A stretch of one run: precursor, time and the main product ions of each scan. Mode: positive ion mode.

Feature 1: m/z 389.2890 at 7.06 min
Top [> 60 %]: 207.1492	307.2444 | High [25–60 %]: 183.1390	207.1591	225.1574	225.1691	253.1450	307.2323	308.2242 | Mid [5–25 %]: 281.1428

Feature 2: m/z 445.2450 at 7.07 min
Top [> 60 %]: 206.0461	240.2326 | Mid [5–25 %]: 241.2370	307.2726

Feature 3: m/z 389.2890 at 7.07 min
Top [> 60 %]: 207.1508	307.2433 | High [25–60 %]: 193.1241	225.1537	253.1472	281.1327	308.2278 | Mid [5–25 %]: 133.0987	249.0640	290.2144

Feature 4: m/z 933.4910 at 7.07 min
Top [> 60 %]: 933.4834 | Mid [5–25 %]: 445.2710	445.2863 | Low [≤ 5 %]: 206.0550	240.2301	301.0959	477.1201	605.7764	799.5722	875.1129

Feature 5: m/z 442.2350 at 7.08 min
Top [> 60 %]: 240.2338 | Mid [5–25 %]: 261.0137	262.0055	285.2961	331.2318	402.2258	442.2336 | Low [≤ 5 %]: 324.1743	361.1801	389.2345

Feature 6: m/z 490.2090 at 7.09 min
Top [> 60 %]: 149.0316	208.0666	250.2305	473.2604 | High [25–60 %]: 123.0827	149.0242	391.2118	392.2071	430.3040	461.7327

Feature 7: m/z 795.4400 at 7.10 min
Top [> 60 %]: 439.3571	795.4338 | High [25–60 %]: 421.3485 | Mid [5–25 %]: 163.0602	422.3484	422.3634	440.3486	440.3742	598.3740 | Low [≤ 5 %]: 616.3882

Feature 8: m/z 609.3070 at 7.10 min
Top [> 60 %]: 170.1305	259.1429 | High [25–60 %]: 86.0986	146.0509	259.1539	315.1706	496.2448	602.1717 | Mid [5–25 %]: 260.1438	317.1887

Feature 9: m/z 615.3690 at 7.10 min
Top [> 60 %]: 421.3460 | High [25–60 %]: 177.1652	239.1761	259.1301	380.1983	421.3311	422.3674	597.2985	597.3681	597.3929

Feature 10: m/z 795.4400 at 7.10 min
Top [> 60 %]: 421.3492	439.3571	795.4321 | High [25–60 %]: 440.3607 | Mid [5–25 %]: 381.3320	422.3568	597.3763	597.4019	598.3806	616.3939

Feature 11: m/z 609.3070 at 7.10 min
Top [> 60 %]: 609.3149 | High [25–60 %]: 457.5581 | Mid [5–25 %]: 146.0567	259.1514	293.1651	367.2489	476.2260	491.8348	526.9847	576.6251

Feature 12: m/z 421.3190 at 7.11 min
Top [> 60 %]: 95.0880	109.1020	112.1115	133.0988	149.1316	149.1373	189.1654	243.2190	255.2170	403.3455

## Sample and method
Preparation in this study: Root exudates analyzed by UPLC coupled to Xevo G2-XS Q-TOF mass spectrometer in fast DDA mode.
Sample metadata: run type: pooled QC
Title: CoverCrop RootExudates LCMS/MS DDA
